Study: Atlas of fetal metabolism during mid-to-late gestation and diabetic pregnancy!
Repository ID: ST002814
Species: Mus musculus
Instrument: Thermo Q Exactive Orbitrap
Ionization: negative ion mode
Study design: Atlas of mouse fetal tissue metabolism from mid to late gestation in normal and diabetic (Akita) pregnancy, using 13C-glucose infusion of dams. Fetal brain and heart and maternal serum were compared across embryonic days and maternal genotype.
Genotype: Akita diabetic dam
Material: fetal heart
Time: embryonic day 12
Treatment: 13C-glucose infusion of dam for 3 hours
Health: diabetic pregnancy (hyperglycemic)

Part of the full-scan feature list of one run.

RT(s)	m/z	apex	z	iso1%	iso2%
624	282.2799	1.2e4	-	-	-
624	131.0701	1.2e4	-	-	-
627	288.9494	2.5e5	-	-	-
627	200.9645	2.2e5	-	-	-
627	110.9686	1.4e5	-	-	-
627	610.1121	1.1e5	-	-	-
627	320.0616	1.1e5	1	35	25
627	270.9387	9.5e4	-	-	-
627	169.9841	8.7e4	-	-	-
627	209.9751	8.0e4	-	-	-
627	667.0637	7.6e4	1	57	61
627	287.9530	6.8e4	-	-	-
627	182.9339	6.8e4	-	-	-
627	366.9262	6.1e4	-	-	-
627	208.9459	5.4e4	-	-	-
627	144.9443	4.0e4	-	-	-
627	150.9612	3.9e4	-	-	-
627	679.1055	3.5e4	-	-	-
627	275.0879	3.3e4	-	-	-
627	132.9938	3.3e4	-	-	-
627	300.0756	3.3e4	-	-	-
627	244.9521	3.3e4	-	-	-
627	690.0964	3.2e4	-	-	-
627	304.5526	2.9e4	-	-	-
627	256.9700	2.7e4	-	-	-
627	739.0841	2.6e4	-	-	-
627	978.1973	2.5e4	-	-	-
627	198.0036	2.1e4	-	-	-
627	184.9369	2.1e4	-	-	-
627	269.9424	2.0e4	-	-	-
627	365.9300	1.8e4	-	-	-
627	154.0247	1.8e4	-	-	-
627	228.2044	1.7e4	-	-	-
627	333.0282	1.6e4	-	-	-
627	99.0061	1.4e4	-	-	-
627	222.0150	1.1e4	-	-	-
627	306.9234	1.1e4	-	-	-
631	186.9640	1.9e5	-	-	-
631	182.9365	8.9e4	-	-	-
631	246.0615	6.9e4	-	-	-
631	162.9568	5.4e4	-	-	-
631	228.9205	5.0e4	-	-	-
631	88.9897	3.9e4	-	-	-
631	203.0553	3.2e4	-	-	-
631	554.1217	3.0e4	-	-	-
631	289.9488	2.8e4	-	-	-
631	720.1074	2.7e4	2	68	-
631	348.9159	2.6e4	-	-	-
631	281.0511	2.5e4	-	-	-
631	671.1175	2.4e4	-	-	-
631	851.0568	2.1e4	-	-	-
631	230.9282	2.0e4	-	-	-
631	224.9107	2.0e4	-	-	-
631	769.0916	1.6e4	-	-	-
631	845.0422	1.2e4	-	-	-
634	208.9367	1.3e5	-	-	-
634	261.0725	1.2e5	-	-	-
634	247.0567	7.4e4	-	-	-
634	773.1965	4.6e4	-	-	-
634	829.0733	4.5e4	1	28	-
634	88.9961	4.3e4	-	-	-
634	170.9923	2.6e4	-	-	-
634	233.0661	2.4e4	-	-	-
634	180.9803	2.0e4	-	-	-
634	204.9981	1.9e4	-	-	-
634	78.7915	1.6e4	-	-	-
634	731.5989	1.3e4	-	-	-
634	132.0475	1.2e4	-	-	-
637	264.9422	1.5e5	-	-	-
637	96.9482	5.2e4	-	-	-
637	99.0075	2.9e4	-	-	-
637	96.9835	2.4e4	-	-	-
637	182.9463	2.2e4	-	-	-
637	230.0049	1.7e4	-	-	-
637	128.0705	1.5e4	-	-	-
637	137.0232	1.2e4	-	-	-
641	196.9224	2.8e5	-	-	-
641	98.9546	2.6e5	-	-	-
641	270.9251	2.3e5	-	-	-
641	308.0476	1.4e5	-	-	-
641	252.9144	9.4e4	-	-	-
641	232.8830	8.6e4	-	-	-
641	254.9034	8.2e4	-	-	-
641	152.9164	8.1e4	-	-	-
641	272.9141	6.6e4	-	-	-
641	336.8580	6.1e4	-	-	-
641	218.9044	5.9e4	-	-	-
641	238.8911	5.8e4	-	-	-
641	348.9022	5.6e4	-	-	-
641	336.8678	5.2e4	-	-	-
641	192.9092	4.7e4	-	-	-
641	134.9148	4.1e4	-	-	-
641	97.9582	3.8e4	-	-	-
641	254.8655	3.6e4	-	-	-
641	288.9869	3.3e4	-	-	-
641	406.0136	3.1e4	-	-	-
641	136.9388	2.9e4	-	-	-
641	232.8740	2.9e4	-	-	-
641	330.8508	2.8e4	-	-	-
641	275.0172	2.8e4	-	-	-
641	136.9514	2.7e4	-	-	-
641	176.9320	2.6e4	-	-	-
641	306.9974	2.4e4	-	-	-
641	272.9217	2.4e4	-	-	-
641	218.9436	2.2e4	-	-	-
641	296.9212	2.2e4	-	-	-
641	330.8916	2.1e4	-	-	-
641	175.9362	2.0e4	-	-	-
641	120.9365	1.8e4	-	-	-
641	352.8421	1.5e4	-	-	-
641	312.8927	1.4e4	-	-	-
641	187.0966	1.2e4	-	-	-
641	625.9386	1.0e4	-	-	-
644	216.9180	1.7e5	-	-	-
644	158.9334	1.1e5	-	-	-
644	238.9004	6.5e4	-	-	-
644	176.0184	6.1e4	-	-	-
644	504.9277	4.0e4	1	34	-
644	314.8957	3.5e4	-	-	-
644	260.8729	2.6e4	-	-	-
644	271.9247	2.4e4	-	-	-
644	429.2347	1.7e4	-	-	-
644	177.0218	1.7e4	-	-	-
644	367.2345	1.6e4	-	-	-
644	395.0870	1.6e4	-	-	-
644	294.8956	1.6e4	-	-	-
644	236.9113	1.5e4	-	-	-
644	428.0062	1.4e4	-	-	-
644	286.0034	1.3e4	-	-	-
644	113.0595	1.1e4	-	-	-
647	175.0150	2.4e5	-	-	-
647	130.0214	1.4e5	-	-	-
647	85.0282	6.8e4	-	-	-
647	442.0164	5.6e4	-	-	-
647	131.0248	5.0e4	-	-	-
647	254.9908	4.7e4	-	-	-
647	112.0108	3.5e4	-	-	-
647	224.9060	3.4e4	-	-	-
647	251.9614	3.1e4	-	-	-
647	336.8775	2.7e4	-	-	-
647	330.0295	2.7e4	-	-	-
647	158.0083	2.5e4	-	-	-
647	86.0234	2.4e4	-	-	-
647	260.8827	2.3e4	-	-	-
647	402.9942	2.0e4	-	-	-
647	258.8816	1.7e4	-	-	-
647	86.0315	1.6e4	-	-	-
647	372.9703	1.6e4	-	-	-
647	307.9851	1.3e4	-	-	-
647	234.0039	1.0e4	-	-	-
651	111.0075	1.2e5	-	-	-
651	187.0238	5.7e4	-	-	-
651	306.0464	3.3e4	-	-	-
651	504.9443	3.2e4	-	-	-
651	254.8750	2.4e4	-	-	-
651	232.8925	2.3e4	-	-	-
651	294.9931	2.1e4	-	-	-
651	137.9393	2.0e4	-	-	-
651	191.0481	1.7e4	-	-	-
651	355.2347	1.4e4	-	-	-
651	520.9072	1.3e4	-	-	-
654	209.0084	1.9e5	-	-	-
654	189.0396	1.0e5	-	-	-
654	194.0290	8.2e4	-	-	-
654	262.0566	5.9e4	-	-	-
654	155.0086	5.1e4	-	-	-
654	417.2349	4.7e4	-	-	-
654	354.0608	3.4e4	-	-	-
654	219.0504	3.3e4	-	-	-
654	182.9822	2.7e4	-	-	-
654	195.0326	2.1e4	-	-	-
654	224.0195	2.0e4	-	-	-
654	189.1237	2.0e4	-	-	-
654	217.0349	1.7e4	-	-	-
654	155.0199	1.6e4	-	-	-
654	125.0232	1.2e4	-	-	-
654	175.9456	9.4e3	-	-	-
657	136.0140	7.5e4	-	-	-
657	366.0259	7.5e4	1	20	-
657	604.0691	7.1e4	1	37	30
657	252.9239	4.9e4	-	-	-
657	157.0132	3.7e4	-	-	-
657	610.0891	2.2e4	-	-	-
657	372.0464	2.0e4	-	-	-
657	607.0789	1.9e4	-	-	-
657	388.0078	1.7e4	-	-	-
657	181.0136	1.2e4	-	-	-
657	173.0444	1.2e4	-	-	-
657	526.9254	1.1e4	-	-	-
661	154.0134	1.9e4	-	-	-
661	230.9038	1.8e4	-	-	-
661	234.9131	1.7e4	-	-	-
661	134.9242	1.7e4	-	-	-
661	336.0571	1.6e4	-	-	-
661	244.0457	1.4e4	-	-	-
661	626.0512	1.2e4	-	-	-
661	232.9018	1.1e4	-	-	-
661	167.0527	9.6e3	-	-	-
665	131.0814	1.9e5	1	8	-
665	216.9277	9.3e4	-	-	-
665	205.0345	6.5e4	-	-	-
665	305.0476	3.1e4	-	-	-
665	251.0409	3.0e4	-	-	-
665	338.9882	3.0e4	-	-	-
665	171.0738	1.9e4	-	-	-
665	220.8990	1.8e4	-	-	-
665	205.0501	1.6e4	-	-	-
665	271.0223	1.5e4	-	-	-
665	195.9915	1.5e4	-	-	-
665	161.0923	1.2e4	-	-	-
665	316.8874	1.1e4	-	-	-
668	183.0035	1.4e5	-	-	-
668	139.0137	1.3e5	-	-	-
668	481.9764	5.2e4	-	-	-
668	196.9281	5.0e4	-	-	-
668	154.9643	2.0e4	-	-	-
668	214.9388	1.9e4	-	-	-
668	314.9053	1.8e4	-	-	-
668	276.8948	1.5e4	-	-	-
668	94.9823	1.1e4	-	-	-
668	273.0229	1.1e4	-	-	-
668	201.0760	1.0e4	-	-	-
668	95.0238	9.9e3	-	-	-
668	330.9134	9.7e3	-	-	-
672	304.0784	1.0e5	-	-	-
672	192.9187	8.2e4	-	-	-
672	286.0129	5.6e4	-	-	-
672	139.9978	1.8e4	-	-	-
672	203.0187	1.5e4	-	-	-
672	326.0601	1.5e4	-	-	-
672	462.0663	1.5e4	-	-	-
672	428.0163	1.5e4	-	-	-
672	330.0389	1.3e4	-	-	-
672	112.0391	1.1e4	-	-	-
672	280.8819	1.1e4	-	-	-
672	274.9061	1.1e4	-	-	-
675	258.8913	4.6e4	-	-	-
675	238.9099	3.7e4	-	-	-
675	260.8920	2.9e4	-	-	-
675	307.9949	2.7e4	-	-	-
675	236.9210	2.5e4	-	-	-
675	240.8894	2.4e4	-	-	-
675	187.1193	1.5e4	-	-	-
675	284.0483	1.4e4	-	-	-
675	336.8871	1.4e4	-	-	-
675	527.9705	1.2e4	-	-	-
675	310.9782	1.0e4	-	-	-
675	209.0899	9.7e3	-	-	-
675	326.1872	9.5e3	-	-	-
678	161.0080	2.5e5	-	-	-
678	158.9429	1.4e5	-	-	-
678	213.0008	2.8e4	-	-	-
678	156.0656	1.6e4	-	-	-
678	430.8726	9.4e3	-	-	-
678	234.9831	9.4e3	-	-	-
682	422.0870	9.8e4	1	18	-
682	159.1128	4.4e4	-	-	-
682	182.8975	3.6e4	-	-	-
682	444.0688	1.9e4	-	-	-
682	167.9432	1.9e4	-	-	-
682	279.0725	1.6e4	-	-	-
682	347.9872	1.3e4	-	-	-
682	310.8776	1.2e4	-	-	-
682	309.0606	9.4e3	-	-	-
686	224.9151	8.6e4	-	-	-
686	228.9313	6.2e4	-	-	-
686	198.0147	4.7e4	-	-	-
686	136.9484	3.2e4	-	-	-
686	264.9081	3.2e4	-	-	-
686	174.9170	2.8e4	-	-	-
686	182.9982	1.9e4	-	-	-
686	258.9027	1.5e4	-	-	-
686	294.8676	1.5e4	-	-	-
686	171.9592	1.4e4	-	-	-
686	153.0658	1.2e4	-	-	-
686	180.0040	1.1e4	-	-	-
686	199.1054	1.0e4	-	-	-
686	377.9823	9.4e3	-	-	-
689	182.9296	4.0e4	-	-	-
689	176.9411	3.3e4	-	-	-
689	312.0109	2.8e4	-	-	-
689	280.8730	2.2e4	-	-	-
689	126.0297	1.9e4	-	-	-
689	305.9940	1.9e4	-	-	-
689	162.9593	1.8e4	-	-	-
689	116.9817	1.6e4	-	-	-
689	266.0378	1.3e4	-	-	-
689	312.9026	1.2e4	-	-	-
689	188.9536	1.1e4	-	-	-
689	316.0444	1.1e4	-	-	-
689	234.9320	9.9e3	-	-	-
689	300.8846	9.7e3	-	-	-
693	386.0331	5.7e4	-	-	-
693	262.9076	2.2e4	-	-	-
693	306.8970	1.7e4	-	-	-
693	231.9146	1.1e4	-	-	-
693	226.8946	1.0e4	-	-	-
693	408.0152	9.4e3	-	-	-
696	218.0301	2.0e4	-	-	-
696	411.0891	1.7e4	-	-	-
696	328.8787	1.5e4	-	-	-
696	310.9018	1.1e4	-	-	-
696	262.8526	1.1e4	-	-	-
696	214.9331	9.5e3	-	-	-
700	240.8703	1.7e5	-	-	-
700	129.0181	1.6e5	-	-	-
700	238.8696	1.2e5	-	-	-
700	237.8707	1.1e5	-	-	-
700	234.8716	1.0e5	-	-	-
700	182.9375	8.4e4	-	-	-
700	601.0087	8.3e4	1	27	15
700	585.0462	8.2e4	1	17	-
700	239.8709	6.2e4	-	-	-
700	582.0361	6.2e4	1	44	-
700	236.8698	6.2e4	-	-	-
700	242.8724	6.0e4	-	-	-
700	162.8923	4.6e4	-	-	-
700	622.9904	3.4e4	-	-	-
700	159.8928	2.9e4	-	-	-
700	318.8478	2.8e4	-	-	-
700	160.8915	2.5e4	-	-	-
700	156.8937	2.4e4	-	-	-
700	246.9295	2.2e4	-	-	-
700	127.0137	2.2e4	-	-	-
700	584.0429	2.1e4	-	-	-
700	316.8474	2.0e4	-	-	-
700	289.0096	2.0e4	-	-	-
700	158.8920	1.6e4	-	-	-
700	312.8490	1.6e4	-	-	-
700	315.8480	1.6e4	-	-	-
700	607.0288	1.6e4	-	-	-
700	161.8929	1.6e4	-	-	-
700	402.9944	1.6e4	-	-	-
700	164.8943	1.5e4	-	-	-
700	210.0037	1.5e4	-	-	-
700	197.0084	1.3e4	-	-	-
700	408.8904	1.3e4	-	-	-
700	604.0180	1.2e4	-	-	-
700	314.8479	1.2e4	-	-	-
700	169.0851	9.6e3	-	-	-
704	183.0033	3.4e4	-	-	-
704	163.9979	3.3e4	-	-	-
704	256.8900	2.2e4	-	-	-
704	313.9307	1.3e4	-	-	-
704	352.8954	1.0e4	-	-	-
707	182.9305	4.2e4	-	-	-
707	166.0135	1.5e4	-	-	-
707	360.8689	1.3e4	-	-	-
707	156.9508	1.2e4	-	-	-
707	336.8682	1.1e4	-	-	-
707	377.1415	1.1e4	-	-	-
711	156.0039	7.3e4	-	-	-
711	235.9530	5.2e4	-	-	-
711	485.1980	2.3e4	-	-	-
711	306.1667	1.9e4	-	-	-
711	421.1226	1.7e4	-	-	-
711	112.0140	1.5e4	-	-	-
711	244.1660	1.1e4	-	-	-
714	323.1455	2.2e5	1	13	-
714	345.1274	4.8e4	-	-	-
714	367.1093	1.6e4	-	-	-
718	173.9566	5.0e4	1	19	-
718	521.9823	3.5e4	-	-	-
718	174.9537	3.5e4	-	-	-
718	182.9814	2.1e4	-	-	-
721	154.9462	6.8e4	-	-	-
721	232.9241	5.4e4	-	-	-
721	281.0217	4.0e4	-	-	-
721	343.0629	1.8e4	-	-	-
721	455.1258	1.6e4	-	-	-
721	397.0401	1.6e4	-	-	-
721	374.1338	1.4e4	-	-	-
721	230.0753	1.3e4	-	-	-
721	301.0115	1.3e4	-	-	-
721	269.0610	1.2e4	-	-	-
721	338.8863	1.2e4	-	-	-
721	365.0158	1.2e4	-	-	-
721	226.1080	1.2e4	-	-	-
721	100.0391	9.5e3	-	-	-
724	319.0629	2.7e5	-	-	-
724	185.0897	2.4e5	1	6	-
724	265.0568	2.3e5	1	6	-
724	313.1854	2.3e5	1	14	-
724	219.0656	1.6e5	-	-	-
724	285.0378	9.8e4	-	-	-
724	229.0799	9.4e4	1	11	-
724	203.0879	8.4e4	-	-	-
724	287.0387	6.7e4	-	-	-
724	291.0548	6.2e4	-	-	-
724	269.0729	5.7e4	-	-	-
724	251.0620	5.5e4	-	-	-
724	241.0856	4.8e4	-	-	-
724	115.9194	4.1e4	-	-	-
724	223.0874	3.8e4	-	-	-
724	334.1414	3.7e4	-	-	-
724	347.1606	3.7e4	-	-	-
724	413.1318	3.3e4	-	-	-
724	243.0808	3.3e4	-	-	-
724	433.1439	3.0e4	-	-	-
724	356.1857	2.9e4	-	-	-
